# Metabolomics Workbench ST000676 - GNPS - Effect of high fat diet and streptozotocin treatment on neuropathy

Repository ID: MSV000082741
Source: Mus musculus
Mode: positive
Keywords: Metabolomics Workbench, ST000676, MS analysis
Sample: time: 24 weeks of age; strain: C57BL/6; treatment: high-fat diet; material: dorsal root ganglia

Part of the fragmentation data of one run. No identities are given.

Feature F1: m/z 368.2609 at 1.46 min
[59.064] 2; [81.069] 2; [88.114] 15; [89.116] 6; [149.019] 2; [164.151] 2; [222.886] 3; [264.270] 3; [267.164] 36; [274.274] 3; [283.203] 2; [302.139] 2; [310.139] 4; [315.260] 4; [325.316] 4; [327.177] 3; [327.192] 6; [333.273] 7; [350.259] 2; [351.255] 6; [351.278] 7; [368.260] 100

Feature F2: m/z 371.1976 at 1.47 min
[59.063] 63; [109.105] 7; [129.053] 16; [137.130] 12; [171.116] 9; [188.141] 8; [259.189] 7; [281.230] 7; [281.247] 25; [282.249] 36; [282.262] 7; [285.237] 15; [286.241] 22; [313.268] 34; [314.285] 13; [335.235] 10; [336.291] 33; [353.273] 8; [353.313] 32; [353.334] 11; [354.303] 16; [371.200] 100

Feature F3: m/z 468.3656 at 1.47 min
[59.064] 2; [85.027] 4; [88.111] 2; [133.086] 3; [283.171] 7; [327.248] 7; [349.177] 3; [450.269] 3; [451.369] 13; [451.414] 3; [468.366] 100

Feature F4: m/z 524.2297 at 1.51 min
[106.049] 1; [155.012] 1; [173.019] 1; [184.073] 7; [185.075] 2; [186.078] 2; [247.249] 1; [339.288] 21; [352.272] 2; [419.256] 3; [481.242] 1; [506.290] 5; [507.262] 1; [524.229] 100

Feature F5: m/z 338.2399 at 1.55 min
[59.062] 100; [59.088] 4; [60.063] 18; [60.082] 13; [111.112] 5; [116.049] 4; [123.116] 4; [136.079] 5; [149.026] 9; [149.089] 5; [159.085] 12; [160.087] 7; [163.151] 5; [209.180] 4; [216.150] 7; [246.201] 5; [279.159] 6; [280.108] 6; [280.192] 5; [296.193] 7; [303.263] 5; [321.212] 5

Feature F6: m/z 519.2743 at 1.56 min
[104.107] 4; [314.275] 3; [317.033] 3; [446.184] 6; [459.249] 8; [460.252] 36; [502.247] 100

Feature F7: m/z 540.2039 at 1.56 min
[227.200] 10; [262.215] 1; [300.293] 2; [437.209] 24; [540.210] 100

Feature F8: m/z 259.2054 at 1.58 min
[69.071] 5; [98.977] 25; [105.073] 5; [107.049] 29; [121.064] 10; [133.064] 19; [135.079] 51; [137.131] 8; [147.079] 14; [149.095] 15; [157.104] 4; [158.012] 46; [161.093] 19; [163.112] 8; [175.108] 18; [175.119] 6; [189.127] 10; [203.143] 19; [217.156] 4; [242.117] 5; [242.142] 5; [259.206] 100

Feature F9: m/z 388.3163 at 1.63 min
[59.063] 32; [88.112] 3; [105.075] 3; [111.041] 3; [129.058] 17; [171.108] 4; [173.128] 5; [259.198] 3; [269.248] 3; [279.227] 3; [307.229] 3; [321.278] 7; [328.084] 4; [335.262] 3; [343.196] 3; [353.294] 6; [371.225] 10; [371.253] 7; [371.292] 5; [371.319] 15; [371.334] 11; [388.321] 100

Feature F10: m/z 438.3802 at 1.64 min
[57.072] 2; [59.065] 2; [85.102] 2; [88.113] 2; [89.064] 1; [133.092] 4; [239.147] 7; [239.160] 8; [257.960] 1; [261.046] 2; [377.128] 2; [378.132] 18; [421.239] 4; [421.292] 3; [421.319] 2; [421.351] 56; [438.377] 100

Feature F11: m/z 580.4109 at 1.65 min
[184.072] 24; [300.302] 2; [301.141] 32; [302.144] 33; [302.294] 2; [504.354] 3; [522.351] 100; [580.405] 27

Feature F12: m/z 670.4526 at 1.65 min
[184.070] 7; [367.292] 3; [478.330] 6; [496.337] 100; [653.362] 12; [670.451] 66

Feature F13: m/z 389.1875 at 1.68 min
[59.063] 15; [74.098] 2; [101.055] 1; [111.049] 3; [112.054] 3; [129.053] 5; [133.085] 2; [149.030] 2; [207.036] 10; [222.985] 1; [263.016] 5; [372.243] 4; [372.251] 7; [372.290] 3; [372.318] 14; [389.186] 100

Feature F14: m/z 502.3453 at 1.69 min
[104.105] 3; [120.968] 9; [164.008] 21; [194.998] 3; [195.126] 3; [238.044] 3; [291.230] 6; [313.267] 5; [339.290] 67; [359.211] 7; [361.250] 4; [361.276] 9; [399.253] 9; [405.359] 30; [443.275] 28; [446.202] 3; [459.250] 100; [485.348] 26

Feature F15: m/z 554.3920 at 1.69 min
[104.108] 2; [184.074] 12; [478.324] 3; [496.339] 100; [554.396] 15

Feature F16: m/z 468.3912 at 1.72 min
[89.060] 4; [133.085] 6; [177.111] 3; [195.122] 1; [257.249] 2; [283.174] 21; [301.273] 2; [451.362] 49; [468.386] 100

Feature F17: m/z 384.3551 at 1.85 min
[59.062] 18; [81.071] 3; [107.084] 3; [109.098] 3; [121.097] 2; [123.123] 3; [191.182] 5; [227.123] 2; [288.930] 3; [291.263] 3; [295.266] 5; [295.276] 4; [301.152] 3; [302.144] 12; [309.285] 4; [331.285] 2; [343.195] 100; [349.267] 2; [349.309] 7; [366.371] 3; [367.271] 3; [367.318] 19

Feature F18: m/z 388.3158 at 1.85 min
[59.062] 34; [89.062] 6; [101.022] 12; [102.132] 7; [111.046] 9; [121.103] 6; [129.056] 27; [159.119] 5; [174.133] 6; [177.107] 7; [259.174] 5; [269.208] 5; [289.221] 23; [307.230] 18; [328.214] 28; [371.173] 6; [371.217] 17; [371.234] 13; [371.256] 12; [371.310] 44; [371.322] 19; [388.313] 100

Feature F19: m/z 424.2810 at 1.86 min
[57.074] 2; [85.103] 2; [89.061] 7; [133.085] 7; [155.010] 15; [169.196] 2; [177.113] 3; [239.148] 18; [253.257] 5; [257.247] 3; [323.202] 2; [407.250] 41; [407.337] 100; [424.283] 20

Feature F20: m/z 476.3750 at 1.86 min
[77.039] 1; [81.076] 1; [85.031] 1; [95.082] 1; [133.084] 2; [185.090] 1; [198.115] 1; [203.087] 1; [313.272] 6; [399.229] 1; [402.174] 1; [415.220] 2; [416.179] 1; [417.315] 2; [420.240] 3; [433.225] 1; [441.318] 14; [459.274] 7; [459.303] 1; [459.342] 3; [467.787] 1; [476.372] 100

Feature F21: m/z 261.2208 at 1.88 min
[77.039] 3; [98.975] 6; [107.049] 66; [121.064] 3; [135.079] 100; [149.095] 7; [159.000] 2; [163.112] 51; [177.128] 14; [191.142] 24; [201.059] 2; [205.162] 9; [261.219] 68

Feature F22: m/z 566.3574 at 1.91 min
[59.063] 8; [104.105] 2; [184.073] 4; [367.285] 38; [421.392] 3; [507.253] 4; [508.303] 36; [508.352] 3; [533.238] 4; [548.317] 8; [566.357] 100

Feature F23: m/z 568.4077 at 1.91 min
[104.107] 2; [184.073] 12; [492.343] 7; [510.354] 100; [568.406] 16

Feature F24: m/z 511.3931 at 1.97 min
[86.097] 4; [104.108] 24; [105.111] 7; [124.999] 7; [166.063] 2; [184.073] 100; [185.076] 35; [258.109] 3; [327.289] 2; [328.293] 8; [434.278] 3; [493.349] 68; [509.729] 7

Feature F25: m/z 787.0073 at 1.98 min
[473.262] 22; [532.335] 100; [787.015] 22

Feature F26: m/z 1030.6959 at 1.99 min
[104.107] 1; [184.075] 1; [492.344] 1; [510.354] 5; [511.372] 1; [524.363] 1; [532.339] 3; [776.007] 1; [982.621] 1; [1019.710] 13; [1020.704] 2; [1027.421] 1; [1027.906] 1; [1030.690] 100

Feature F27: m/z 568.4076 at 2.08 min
[104.108] 2; [184.073] 10; [492.345] 6; [510.356] 100; [568.407] 18

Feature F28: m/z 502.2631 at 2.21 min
[88.115] 2; [89.059] 1; [133.105] 1; [161.965] 2; [171.104] 1; [291.231] 1; [337.206] 1; [359.206] 2; [441.204] 26; [441.247] 1; [459.235] 4; [459.256] 1; [467.310] 1; [467.354] 1; [485.277] 2; [485.297] 2; [485.336] 5; [485.365] 4; [500.665] 1; [502.269] 100

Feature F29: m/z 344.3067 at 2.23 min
[58.069] 3; [98.985] 2; [152.064] 1; [174.988] 1; [215.026] 1; [228.098] 2; [229.105] 1; [250.995] 1; [251.042] 1; [268.300] 11; [283.274] 1; [302.143] 1; [303.147] 2; [309.212] 1; [309.254] 1; [327.011] 4; [327.078] 20; [327.198] 2; [327.268] 2; [327.293] 1; [327.321] 1; [344.309] 100

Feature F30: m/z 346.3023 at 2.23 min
[58.066] 4; [88.112] 1; [98.986] 3; [174.987] 1; [176.993] 2; [187.123] 1; [229.202] 1; [251.004] 1; [252.998] 4; [268.299] 14; [269.173] 1; [279.234] 1; [286.250] 2; [297.237] 1; [311.226] 1; [311.263] 1; [329.008] 8; [329.089] 3; [329.217] 1; [329.239] 2; [329.254] 2; [346.306] 100

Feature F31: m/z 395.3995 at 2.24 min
[58.071] 4; [89.063] 3; [137.134] 3; [140.144] 18; [156.978] 5; [185.013] 3; [195.118] 11; [196.127] 10; [295.192] 57; [313.166] 20; [322.301] 7; [335.194] 11; [354.194] 12; [354.230] 23; [359.237] 4; [377.202] 17; [377.241] 11; [377.347] 3; [378.265] 11; [378.288] 3; [378.332] 25; [395.400] 100

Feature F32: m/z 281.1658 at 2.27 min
[66.041] 2; [121.030] 4; [122.033] 2; [123.034] 3; [149.023] 60; [150.026] 86; [151.028] 100; [205.083] 3; [206.090] 12; [207.093] 17; [239.144] 3; [264.243] 4; [281.165] 31

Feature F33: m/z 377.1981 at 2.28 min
[217.054] 8; [256.965] 15; [261.044] 7; [295.195] 100; [313.211] 3; [317.193] 9; [336.184] 3; [336.223] 19; [377.197] 88

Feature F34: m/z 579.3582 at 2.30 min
[301.141] 100; [301.212] 10; [579.364] 9

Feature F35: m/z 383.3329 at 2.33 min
[59.062] 1; [81.072] 1; [95.082] 1; [104.995] 1; [121.102] 2; [135.077] 1; [135.086] 2; [149.060] 2; [157.102] 1; [163.113] 2; [203.139] 1; [205.155] 3; [252.181] 1; [282.282] 1; [301.143] 34; [301.199] 1; [301.215] 4; [322.310] 2; [323.297] 2; [325.278] 1; [365.333] 2; [383.330] 100

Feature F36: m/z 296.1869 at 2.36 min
[121.029] 3; [149.023] 100; [205.085] 19; [279.157] 26

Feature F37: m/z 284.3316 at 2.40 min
[57.074] 1; [60.082] 2; [85.105] 1; [88.114] 2; [149.022] 1; [157.098] 1; [166.986] 1; [179.099] 1; [183.115] 2; [183.146] 1; [198.220] 1; [199.174] 2; [200.205] 1; [201.136] 1; [201.165] 1; [239.238] 2; [243.296] 1; [254.197] 1; [267.143] 1; [267.175] 1; [267.227] 2; [284.330] 100

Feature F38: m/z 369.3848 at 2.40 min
[59.063] 9; [83.082] 4; [84.082] 6; [88.111] 11; [107.049] 4; [135.078] 7; [140.141] 12; [149.051] 4; [181.074] 9; [247.166] 7; [253.140] 7; [282.278] 38; [284.231] 6; [301.139] 5; [310.274] 5; [310.289] 21; [319.275] 6; [327.087] 8; [334.310] 21; [335.307] 16; [352.320] 28; [369.381] 100

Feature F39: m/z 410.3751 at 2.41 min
[59.063] 19; [88.109] 1; [121.095] 2; [123.079] 1; [127.108] 1; [132.139] 10; [149.127] 1; [149.135] 1; [155.112] 3; [279.152] 2; [327.194] 3; [328.228] 5; [336.173] 1; [352.222] 1; [369.168] 2; [375.311] 1; [390.122] 2; [392.362] 4; [393.263] 1; [393.318] 3; [393.337] 5; [410.375] 100

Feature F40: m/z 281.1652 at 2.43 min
[84.084] 2; [121.029] 4; [122.033] 3; [123.032] 3; [149.024] 56; [150.027] 88; [151.028] 100; [205.084] 3; [206.091] 7; [207.092] 19; [281.166] 22

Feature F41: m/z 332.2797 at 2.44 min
[91.052] 8; [121.097] 7; [121.106] 8; [139.110] 24; [142.085] 8; [149.059] 25; [150.024] 10; [157.122] 6; [185.115] 56; [209.117] 7; [240.266] 9; [241.182] 62; [283.259] 7; [297.237] 8; [297.292] 7; [314.266] 10; [315.113] 13; [315.133] 9; [315.156] 14; [315.195] 7; [315.255] 100; [332.283] 60

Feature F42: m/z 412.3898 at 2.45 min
[59.063] 27; [323.300] 1; [327.226] 1; [354.350] 1; [359.330] 1; [371.209] 1; [371.229] 3; [371.245] 1; [376.317] 39; [394.364] 3; [395.094] 1; [395.332] 1; [412.388] 100

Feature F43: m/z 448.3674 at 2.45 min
[59.062] 18; [59.075] 3; [96.078] 1; [133.103] 2; [163.145] 4; [367.322] 1; [367.342] 2; [388.239] 13; [413.285] 5; [413.294] 3; [413.315] 1; [413.347] 10; [430.225] 3; [448.363] 100

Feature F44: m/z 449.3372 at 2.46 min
[59.064] 100; [111.089] 13; [171.140] 4; [345.231] 47; [386.334] 12; [389.221] 6; [389.240] 25; [431.395] 26

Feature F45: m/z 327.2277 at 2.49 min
[62.063] 1; [98.984] 2; [152.061] 2; [153.066] 1; [168.057] 1; [174.996] 1; [215.021] 2; [228.112] 1; [250.999] 2; [251.023] 1; [282.279] 1; [282.298] 1; [286.172] 1; [292.302] 1; [309.280] 1; [309.325] 1; [310.140] 1; [310.232] 1; [310.278] 1; [310.311] 1; [327.227] 100

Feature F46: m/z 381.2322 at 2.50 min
[102.127] 5; [103.132] 2; [193.143] 3; [222.145] 2; [223.150] 4; [321.210] 100; [322.207] 4; [323.214] 2; [335.270] 2; [339.222] 3; [381.234] 18

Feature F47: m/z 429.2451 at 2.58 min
[59.062] 11; [85.030] 34; [86.031] 6; [88.113] 7; [268.272] 8; [295.194] 100; [309.206] 28; [310.286] 7; [313.205] 6; [327.149] 11; [341.169] 6; [369.235] 29; [369.308] 12; [370.304] 19; [371.232] 33; [383.333] 34; [400.174] 6; [410.976] 7; [411.307] 6; [411.317] 7; [412.172] 30; [412.249] 6

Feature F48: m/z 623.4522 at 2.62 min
[89.060] 2; [133.087] 2; [165.089] 1; [177.111] 3; [221.140] 3; [270.274] 3; [270.314] 6; [313.316] 2; [354.336] 2; [477.152] 1; [482.398] 3; [519.201] 1; [525.376] 2; [525.385] 3; [563.215] 7; [563.253] 2; [563.303] 1; [605.363] 1; [606.429] 2; [614.942] 8; [614.961] 4; [623.451] 100

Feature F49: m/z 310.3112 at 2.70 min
[55.059] 3; [57.071] 3; [69.070] 2; [83.088] 1; [88.112] 1; [101.059] 4; [109.104] 2; [147.083] 1; [149.021] 8; [166.154] 1; [209.093] 2; [226.148] 3; [250.147] 1; [250.181] 2; [251.206] 1; [265.171] 2; [268.133] 2; [268.167] 3; [292.298] 5; [293.179] 33; [293.227] 2; [310.312] 100

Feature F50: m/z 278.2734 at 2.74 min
[98.975] 13; [121.028] 4; [149.022] 100; [158.011] 24; [205.084] 25; [218.028] 5; [218.068] 5; [243.120] 3; [261.151] 2; [261.237] 4

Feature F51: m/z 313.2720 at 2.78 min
[59.061] 2; [91.055] 70; [149.022] 100; [205.083] 27; [212.126] 2; [229.160] 3; [239.069] 5; [255.129] 3; [268.264] 5; [268.285] 3; [295.293] 3; [296.199] 4; [296.223] 2; [313.274] 19

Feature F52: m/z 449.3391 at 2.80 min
[59.063] 28; [88.112] 3; [97.084] 1; [149.016] 1; [171.147] 1; [389.311] 1; [414.325] 1; [414.363] 1; [417.322] 1; [431.258] 3; [431.317] 1; [431.350] 2; [432.323] 2; [449.337] 100

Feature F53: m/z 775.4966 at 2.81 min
[247.210] 2; [291.232] 5; [445.198] 2; [451.193] 2; [766.983] 93; [767.475] 5; [775.496] 100

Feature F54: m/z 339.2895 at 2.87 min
[59.063] 15; [60.083] 6; [84.084] 4; [97.102] 7; [98.979] 5; [102.096] 4; [102.126] 6; [121.107] 11; [152.076] 4; [158.996] 13; [165.165] 3; [214.047] 3; [217.191] 3; [218.932] 5; [219.184] 3; [256.172] 4; [256.968] 15; [283.166] 4; [321.200] 4; [321.278] 12; [321.318] 4; [339.292] 100

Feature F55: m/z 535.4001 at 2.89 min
[256.301] 88; [257.303] 100; [526.887] 4

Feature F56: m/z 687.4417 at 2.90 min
[165.087] 3; [209.115] 4; [247.212] 5; [291.236] 9; [380.279] 5; [391.288] 2; [409.189] 2; [502.798] 3; [544.302] 2; [615.868] 5; [670.424] 2; [678.928] 100; [679.438] 2; [687.447] 82

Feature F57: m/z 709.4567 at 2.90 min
[71.087] 2; [247.205] 4; [257.083] 2; [273.231] 4; [291.228] 3; [291.240] 3; [335.255] 2; [629.362] 3; [637.876] 3; [651.348] 2; [679.340] 2; [700.940] 83; [701.436] 4; [701.460] 2; [709.461] 100

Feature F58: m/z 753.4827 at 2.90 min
[165.088] 4; [247.215] 2; [291.229] 6; [681.906] 6; [693.299] 2; [741.436] 2; [744.967] 100; [745.491] 4; [753.481] 94

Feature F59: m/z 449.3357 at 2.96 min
[55.059] 1; [59.063] 46; [84.080] 1; [449.335] 100

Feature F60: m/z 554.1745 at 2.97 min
[59.063] 2; [73.048] 2; [89.066] 4; [207.032] 7; [221.141] 5; [223.065] 22; [256.296] 3; [266.999] 18; [281.051] 22; [297.082] 6; [299.294] 6; [339.042] 3; [355.073] 44; [371.103] 100; [445.103] 3; [537.151] 14; [537.435] 36; [554.175] 51

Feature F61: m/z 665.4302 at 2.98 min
[121.067] 2; [165.091] 2; [247.205] 3; [279.154] 3; [291.237] 3; [593.850] 5; [656.920] 100; [657.425] 3; [665.432] 94

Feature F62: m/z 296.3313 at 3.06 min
[121.029] 3; [149.023] 100; [205.085] 18; [279.157] 20; [296.330] 35

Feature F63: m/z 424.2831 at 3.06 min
[88.113] 1; [96.992] 2; [163.109] 1; [194.091] 1; [208.113] 1; [222.124] 2; [237.148] 31; [239.144] 1; [256.307] 1; [265.140] 2; [266.148] 8; [282.148] 1; [323.223] 1; [383.261] 1; [389.335] 3; [406.387] 1; [406.432] 2; [407.330] 1; [407.365] 2; [407.408] 2; [422.264] 12; [424.281] 100
